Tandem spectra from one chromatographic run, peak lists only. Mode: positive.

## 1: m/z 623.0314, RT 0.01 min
peak	MZ	abundance
1	125.9969	97
2	227.9574	94
3	228.9640	94
4	245.9454	93
5	287.9486	126
6	289.9987	100
7	291.9288	86
8	309.9529	79
9	329.9612	103
10	351.9619	150
11	353.9527	110
12	393.9706	197
13	396.0374	93
14	413.9770	181
15	414.9829	92
16	415.9688	197
17	455.9888	211
18	457.9821	133
19	475.9921	186
20	477.9902	374
21	478.0433	143
22	495.3200	90
23	496.0015	75
24	517.1720	88
25	540.0051	938
26	541.0076	144
27	558.0143	358
28	623.0327	999

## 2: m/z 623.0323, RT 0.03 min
peak	MZ	abundance
1	269.9469	101
2	269.9965	111
3	289.9360	111
4	291.9256	92
5	296.9512	85
6	331.9523	335
7	332.9633	97
8	334.9440	114
9	349.9620	198
10	351.9619	92
11	353.9560	84
12	373.9618	77
13	393.9706	442
14	413.9741	133
15	415.9673	140
16	420.8954	116
17	433.9847	126
18	455.8536	132
19	455.9870	191
20	457.9873	150
21	475.9915	287
22	477.9891	548
23	478.9943	101
24	540.0053	999
25	540.0891	111
26	542.0112	108
27	558.0165	292
28	623.0257	644

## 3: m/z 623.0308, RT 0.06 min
peak	MZ	abundance
1	146.9806	110
2	186.9675	85
3	205.9664	96
4	248.9746	81
5	269.9343	78
6	288.9928	88
7	289.9343	84
8	290.9245	72
9	291.9408	62
10	331.9500	79
11	351.9592	123
12	354.9357	74
13	393.9707	183
14	411.9782	76
15	413.9742	187
16	416.9567	115
17	433.9831	112
18	450.2205	88
19	455.9849	177
20	457.9694	129
21	475.9958	169
22	477.8556	132
23	477.9931	299
24	538.7112	96
25	540.0055	717
26	541.0094	166
27	558.0132	109
28	623.0324	999

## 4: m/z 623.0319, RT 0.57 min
peak	MZ	abundance
1	125.9928	142
2	156.9951	136
3	224.9750	154
4	247.9322	124
5	269.9380	247
6	270.9800	105
7	271.0341	124
8	289.9433	292
9	289.9939	114
10	292.9207	130
11	309.9427	111
12	351.9687	172
13	352.9518	114
14	353.9555	182
15	371.9585	114
16	393.9746	154
17	415.9671	239
18	452.2487	132
19	455.9883	458
20	475.9922	496
21	477.9894	583
22	478.0512	130
23	520.0019	99
24	539.6517	101
25	540.0047	999
26	541.0092	170
27	558.0150	442
28	623.0306	966

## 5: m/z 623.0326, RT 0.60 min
peak	MZ	abundance
1	185.9541	82
2	203.0186	74
3	210.0530	74
4	211.9460	80
5	248.9746	86
6	274.9348	95
7	331.9491	180
8	332.9713	76
9	353.9575	190
10	393.9727	155
11	395.9722	75
12	411.9804	200
13	413.9733	176
14	415.9725	253
15	416.9649	78
16	455.9877	206
17	475.9985	86
18	477.9899	313
19	478.9973	118
20	495.9902	96
21	540.0057	999
22	541.0040	82
23	554.5639	85
24	558.0159	295
25	560.0074	81
26	602.0566	80
27	611.1826	87
28	623.0309	818

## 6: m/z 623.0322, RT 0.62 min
peak	MZ	abundance
1	205.9579	113
2	227.9606	115
3	229.0002	125
4	248.0180	112
5	248.9248	95
6	287.9482	83
7	288.0118	113
8	291.9400	103
9	331.9608	81
10	351.9504	98
11	393.9721	462
12	395.9721	194
13	403.1863	115
14	411.9872	112
15	415.9707	181
16	416.9543	198
17	455.9909	323
18	475.9998	129
19	477.9896	280
20	478.9949	163
21	538.9697	115
22	540.0047	712
23	541.0119	304
24	558.0163	408
25	560.0122	112
26	602.0615	127
27	621.5167	115
28	623.0322	999

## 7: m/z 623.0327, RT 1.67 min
peak	MZ	abundance
1	187.9682	103
2	204.9008	107
3	254.7181	122
4	266.9880	120
5	269.9419	106
6	289.9449	119
7	290.9290	128
8	291.9519	93
9	330.9517	106
10	331.9473	120
11	336.9565	110
12	393.9722	225
13	411.9870	168
14	413.9839	250
15	415.0146	96
16	415.9711	135
17	416.0439	94
18	455.9829	106
19	457.9846	167
20	475.9957	202
21	477.9855	526
22	478.9735	219
23	480.0195	100
24	502.1032	102
25	540.0056	999
26	558.0121	379
27	559.0198	96
28	623.0330	663

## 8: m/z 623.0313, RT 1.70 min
peak	MZ	abundance
1	79.0062	180
2	185.0013	145
3	242.9229	136
4	246.9079	141
5	266.9817	141
6	270.9895	149
7	285.9577	162
8	288.9280	238
9	289.9395	221
10	289.9922	176
11	331.0011	141
12	331.9573	425
13	333.9511	212
14	351.9585	210
15	393.9659	438
16	396.9412	141
17	415.9726	279
18	455.9862	290
19	457.9822	290
20	475.9971	271
21	477.9864	602
22	478.9881	247
23	488.8295	199
24	540.0075	999
25	542.0092	145
26	558.0175	386
27	583.2711	136
28	623.0328	966

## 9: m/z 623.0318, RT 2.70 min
peak	MZ	abundance
1	103.0089	99
2	125.9973	101
3	144.0027	119
4	249.0208	97
5	291.9282	138
6	292.9174	116
7	311.9597	99
8	314.0875	97
9	332.9279	114
10	393.9672	160
11	413.1904	114
12	413.9811	283
13	415.9767	118
14	416.9487	141
15	455.9883	372
16	458.9911	104
17	460.9181	109
18	475.9924	330
19	477.0108	104
20	477.9872	274
21	478.9812	121
22	538.3146	96
23	540.0076	999
24	540.0825	101
25	541.0115	203
26	558.0136	442
27	559.0059	99
28	623.0335	968

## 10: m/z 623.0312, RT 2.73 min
peak	MZ	abundance
1	125.9928	130
2	138.0821	132
3	204.9747	128
4	267.9470	130
5	290.9251	144
6	292.9217	211
7	310.0105	164
8	331.9489	185
9	345.1043	153
10	353.9567	142
11	393.9818	153
12	393.9959	215
13	413.9685	132
14	448.8941	149
15	455.9842	404
16	475.9976	232
17	477.9847	327
18	479.0861	142
19	480.1352	134
20	484.1946	159
21	488.3063	164
22	519.9877	176
23	538.0054	166
24	540.0061	655
25	540.0776	185
26	541.0081	319
27	558.0208	189
28	623.0350	999

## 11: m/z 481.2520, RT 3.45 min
peak	MZ	abundance
1	116.0685	51
2	129.1043	65
3	130.9949	66
4	136.0758	54
5	137.1027	46
6	139.0348	143
7	143.1022	49
8	149.0143	60
9	182.0835	51
10	191.9957	53
11	202.1074	54
12	215.0595	53
13	232.1573	60
14	235.1076	44
15	251.1404	53
16	252.0757	48
17	252.1198	999
18	252.1569	76
19	253.1232	141
20	264.0758	56
21	308.0953	45
22	314.1717	57
23	321.0586	81
24	327.1998	53
25	338.0357	44
26	347.1974	80
27	434.1663	51
28	443.2512	53

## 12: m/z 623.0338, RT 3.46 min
peak	MZ	abundance
1	127.9887	144
2	136.0758	163
3	274.0984	146
4	286.9330	294
5	290.9224	207
6	316.1797	161
7	351.9634	168
8	353.9565	189
9	373.9592	207
10	393.9688	200
11	411.9867	155
12	413.9827	218
13	415.9681	220
14	432.3168	150
15	435.9824	161
16	455.9812	202
17	476.0028	146
18	477.9839	470
19	481.0065	146
20	529.9664	155
21	540.0045	999
22	541.0074	433
23	558.0168	359
24	558.0617	168
25	559.0195	181
26	562.2247	144
27	567.7387	141
28	623.0322	933

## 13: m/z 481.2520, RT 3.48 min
peak	MZ	abundance
1	83.0317	89
2	93.0493	89
3	110.0682	87
4	112.0794	74
5	137.0795	71
6	139.0376	198
7	151.9871	80
8	184.0831	76
9	206.1290	89
10	207.0662	74
11	216.1338	71
12	230.1055	82
13	241.1291	76
14	249.0834	73
15	249.8841	98
16	252.1209	999
17	253.1260	200
18	266.9458	74
19	267.1212	99
20	273.1523	84
21	286.0853	71
22	299.0766	84
23	308.0188	74
24	335.1403	73
25	365.0905	84
26	385.1397	76
27	386.8464	96
28	399.3635	82

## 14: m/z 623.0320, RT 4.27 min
peak	MZ	abundance
1	99.9948	139
2	105.1096	117
3	110.0869	121
4	125.9950	163
5	157.0449	124
6	170.9668	128
7	207.1433	119
8	226.9770	119
9	245.9403	182
10	251.7192	137
11	274.9338	141
12	284.1819	124
13	289.9358	123
14	310.9984	113
15	331.9570	252
16	351.9596	143
17	373.9598	117
18	393.9714	260
19	414.8969	117
20	415.9684	368
21	455.9821	215
22	456.0356	121
23	475.9917	444
24	477.9874	362
25	540.0073	983
26	541.0109	117
27	558.0157	217
28	623.0290	999

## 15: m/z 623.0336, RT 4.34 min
peak	MZ	abundance
1	129.1012	103
2	149.0145	108
3	227.9877	109
4	270.0011	157
5	275.1306	116
6	309.9565	157
7	311.9598	148
8	312.1530	114
9	327.9692	111
10	331.9564	222
11	350.9528	103
12	380.9926	104
13	393.9691	124
14	394.9703	106
15	395.9773	111
16	413.9724	131
17	415.9713	144
18	434.6559	103
19	456.0532	109
20	457.9756	144
21	475.9772	139
22	477.9928	418
23	495.9997	141
24	540.0043	999
25	541.0054	161
26	558.0093	568
27	567.1997	119
28	623.0333	974

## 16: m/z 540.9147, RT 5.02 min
peak	MZ	abundance
1	128.0090	129
2	136.0736	134
3	151.9944	114
4	153.0036	272
5	202.9552	308
6	207.7877	95
7	209.0650	104
8	210.0651	211
9	211.0758	106
10	217.0641	97
11	272.9225	102
12	290.9882	99
13	352.9470	336
14	353.9516	179
15	354.9417	620
16	356.9550	160
17	379.0331	535
18	380.0404	328
19	381.0309	999
20	382.0311	263
21	390.8408	99
22	426.2751	99
23	438.6974	101
24	444.9162	171
25	446.1734	108
26	481.7920	129
27	539.3087	121
28	540.9188	155

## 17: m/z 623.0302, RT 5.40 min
peak	MZ	abundance
1	123.0119	128
2	188.0037	109
3	203.9601	96
4	208.9642	112
5	289.9489	148
6	322.0356	101
7	330.9829	114
8	331.9612	123
9	332.9967	104
10	333.9425	128
11	366.1587	123
12	375.9534	99
13	393.9678	198
14	394.9622	106
15	415.9710	193
16	421.1481	96
17	455.9850	127
18	475.9906	148
19	476.9929	107
20	478.9922	104
21	491.3024	110
22	494.9884	106
23	498.0270	102
24	520.0604	96
25	540.0062	770
26	541.0037	193
27	558.0165	351
28	623.0287	999

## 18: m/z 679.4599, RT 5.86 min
peak	MZ	abundance
1	111.0736	84
2	112.1109	108
3	120.0774	117
4	131.0677	99
5	149.0107	99
6	159.0617	117
7	160.0409	136
8	203.1774	123
9	235.1199	95
10	287.1689	86
11	295.0167	101
12	324.9457	117
13	339.2394	97
14	354.9521	99
15	361.1698	108
16	414.8202	108
17	418.1630	121
18	420.9929	88
19	423.1942	104
20	435.1114	110
21	452.7771	84
22	515.0720	123
23	540.3177	86
24	563.0454	112
25	621.4321	91
26	657.0217	101
27	675.3896	117
28	679.4581	999

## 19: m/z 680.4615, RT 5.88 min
peak	MZ	abundance
1	132.9819	322
2	192.8840	412
3	245.0748	374
4	252.9164	387
5	259.1505	225
6	381.1401	238
7	382.6940	219
8	382.7990	251
9	397.2453	206
10	413.2568	284
11	424.9918	322
12	428.2642	245
13	437.1877	258
14	438.1899	341
15	439.1892	290
16	439.2892	245
17	447.3544	238
18	452.8919	225
19	453.1838	367
20	486.1348	238
21	497.7657	284
22	498.9416	238
23	513.9363	251
24	553.9746	322
25	595.0684	258
26	670.9910	264
27	677.4947	277
28	680.4679	999

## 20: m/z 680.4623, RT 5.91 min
peak	MZ	abundance
1	131.0018	354
2	137.0772	316
3	141.0623	285
4	156.9180	341
5	169.0206	392
6	169.0748	443
7	220.0410	329
8	237.1483	329
9	246.1151	424
10	285.0910	411
11	307.0846	310
12	355.1770	316
13	393.2220	291
14	404.9324	322
15	423.1903	322
16	433.2146	335
17	437.1880	999
18	479.3038	316
19	480.9285	297
20	494.8911	285
21	509.2016	322
22	513.7242	348
23	551.3666	405
24	585.8181	303
25	622.0569	531
26	668.6296	348
27	669.5546	291
28	680.4573	936

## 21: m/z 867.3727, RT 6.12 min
peak	MZ	abundance
1	157.1321	24
2	216.1249	21
3	437.1960	60
4	448.3004	20
5	453.1675	999
6	454.1718	196
7	454.2750	23
8	455.1690	106
9	456.2225	25
10	864.4359	20

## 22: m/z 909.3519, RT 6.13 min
peak	MZ	abundance
1	109.1005	68
2	119.0842	70
3	185.9568	72
4	221.0860	83
5	223.0678	82
6	307.1192	54
7	336.8856	63
8	341.1570	66
9	420.9317	59
10	428.1115	54
11	437.1926	999
12	438.2004	345
13	438.2494	76
14	439.1936	79
15	490.1397	55
16	491.1444	187
17	493.3332	82
18	495.1470	203
19	497.1571	143
20	498.2619	58
21	499.1583	75
22	509.1475	66
23	550.0415	59
24	563.2812	71
25	639.0377	58
26	654.0698	63
27	655.0666	66
28	752.0366	66

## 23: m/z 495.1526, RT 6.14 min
peak	MZ	abundance
1	106.0696	97
2	113.0664	67
3	120.0839	80
4	201.0829	70
5	202.0485	61
6	219.1925	78
7	231.0501	70
8	231.0985	89
9	270.1707	88
10	285.0035	75
11	294.0853	86
12	308.8844	64
13	322.1424	69
14	365.0941	77
15	367.1900	80
16	401.2166	61
17	423.0714	89
18	431.3049	63
19	434.2949	95
20	435.8041	64
21	436.6843	72
22	437.1922	999
23	438.1936	249
24	438.4348	117
25	439.2177	63
26	455.1913	66
27	477.8206	94
28	485.2799	78

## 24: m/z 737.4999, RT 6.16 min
peak	MZ	abundance
1	80.9473	87
2	117.0931	122
3	169.0230	82
4	175.1271	70
5	177.0818	83
6	184.0730	105
7	187.0290	90
8	205.1425	82
9	216.8970	100
10	256.8512	73
11	297.1921	88
12	319.2269	93
13	323.2421	78
14	361.1621	92
15	374.7284	75
16	380.9105	108
17	415.0386	75
18	430.1331	72
19	437.1920	884
20	438.1961	389
21	439.1906	92
22	445.1700	93
23	476.9996	82
24	609.9050	75
25	619.1693	75
26	644.0118	85
27	678.7877	112
28	737.5004	999

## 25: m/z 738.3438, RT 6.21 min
peak	MZ	abundance
1	100.9871	43
2	152.0726	61
3	176.1360	55
4	184.0716	57
5	185.0848	42
6	230.1172	45
7	230.8929	44
8	270.1738	52
9	324.1441	72
10	327.1385	44
11	356.0237	49
12	359.9164	58
13	411.9422	57
14	437.1927	999
15	437.2657	43
16	438.1963	317
17	439.1992	100
18	439.2424	49
19	440.2064	46
20	446.2820	45
21	471.8599	47
22	496.3021	50
23	513.1514	42
24	546.6104	56
25	575.5043	47
26	584.3651	55
27	644.0071	82
28	719.0012	50

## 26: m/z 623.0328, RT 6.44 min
peak	MZ	abundance
1	129.9460	184
2	168.0090	275
3	171.0007	177
4	199.0277	167
5	212.9194	170
6	215.1850	191
7	228.9760	160
8	290.9226	189
9	291.9364	241
10	309.9510	146
11	319.1561	148
12	331.9560	222
13	332.9420	272
14	334.9220	148
15	351.9536	227
16	379.1244	148
17	393.9713	540
18	415.9689	193
19	455.9827	217
20	456.9957	203
21	457.9998	165
22	474.9053	162
23	475.9919	411
24	477.9851	516
25	540.0062	764
26	541.0145	220
27	558.0219	284
28	623.0359	999

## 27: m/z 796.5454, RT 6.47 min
peak	MZ	abundance
1	100.9493	181
2	151.0083	261
3	166.1537	274
4	233.1731	194
5	287.0509	219
6	322.2958	194
7	376.1343	211
8	424.4258	202
9	437.1870	257
10	512.5530	194
11	523.2464	261
12	531.0516	194
13	550.3164	232
14	558.2866	164
15	610.1948	257
16	611.2479	409
17	612.2534	152
18	613.2529	287
19	615.2383	236
20	659.6024	173
21	699.2047	257
22	709.0368	169
23	730.3998	219
24	734.5370	173
25	749.6941	185
26	776.9169	160
27	792.5757	240
28	796.5400	999

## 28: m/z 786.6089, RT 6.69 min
peak	MZ	abundance
1	79.0415	110
2	146.9776	120
3	175.1483	113
4	184.0734	999
5	185.0713	115
6	186.0789	149
7	198.0502	104
8	209.1797	149
9	222.8928	151
10	300.9980	117
11	315.2687	115
12	330.0541	101
13	346.9903	124
14	356.0917	138
15	382.2117	99
16	415.2496	101
17	433.2270	144
18	477.2866	122
19	478.2816	113
20	498.2621	110
21	499.2654	178
22	515.1263	99
23	518.3246	108
24	563.0504	108
25	689.1128	110
26	690.5956	99
27	713.2244	133
28	725.5756	115

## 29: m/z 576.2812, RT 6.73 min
peak	MZ	abundance
1	65.9447	162
2	86.1008	171
3	89.0642	178
4	96.9180	113
5	104.1069	215
6	130.9972	139
7	135.1153	146
8	143.1214	155
9	145.0972	136
10	146.9902	210
11	152.0336	164
12	227.1209	157
13	254.1632	153
14	266.1669	123
15	279.2309	120
16	282.2777	141
17	300.1192	143
18	313.2752	155
19	330.1191	176
20	339.2834	116
21	353.2652	173
22	371.1547	116
23	372.1741	136
24	442.1390	132
25	459.2445	999
26	460.2567	146
27	518.3259	247
28	573.3277	141

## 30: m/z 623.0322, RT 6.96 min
peak	MZ	abundance
1	59.9548	152
2	111.1198	164
3	141.0694	137
4	183.9619	164
5	186.9613	134
6	230.9296	152
7	236.2676	154
8	248.9820	139
9	264.2700	190
10	276.8975	134
11	283.0169	166
12	393.9084	162
13	393.9702	154
14	413.9761	158
15	414.0557	147
16	414.9604	137
17	415.9666	403
18	458.8465	145
19	475.9982	147
20	477.9855	160
21	478.0205	158
22	478.9951	156
23	540.0104	672
24	558.0127	378
25	610.1956	145
26	619.3616	134
27	621.3547	147
28	623.0319	999

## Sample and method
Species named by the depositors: Homo sapiens
Acquired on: maXis
Preparation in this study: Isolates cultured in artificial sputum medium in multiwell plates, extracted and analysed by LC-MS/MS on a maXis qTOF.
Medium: artificial sputum medium
Material: culture
Project: CF Strains ASM Media
Repository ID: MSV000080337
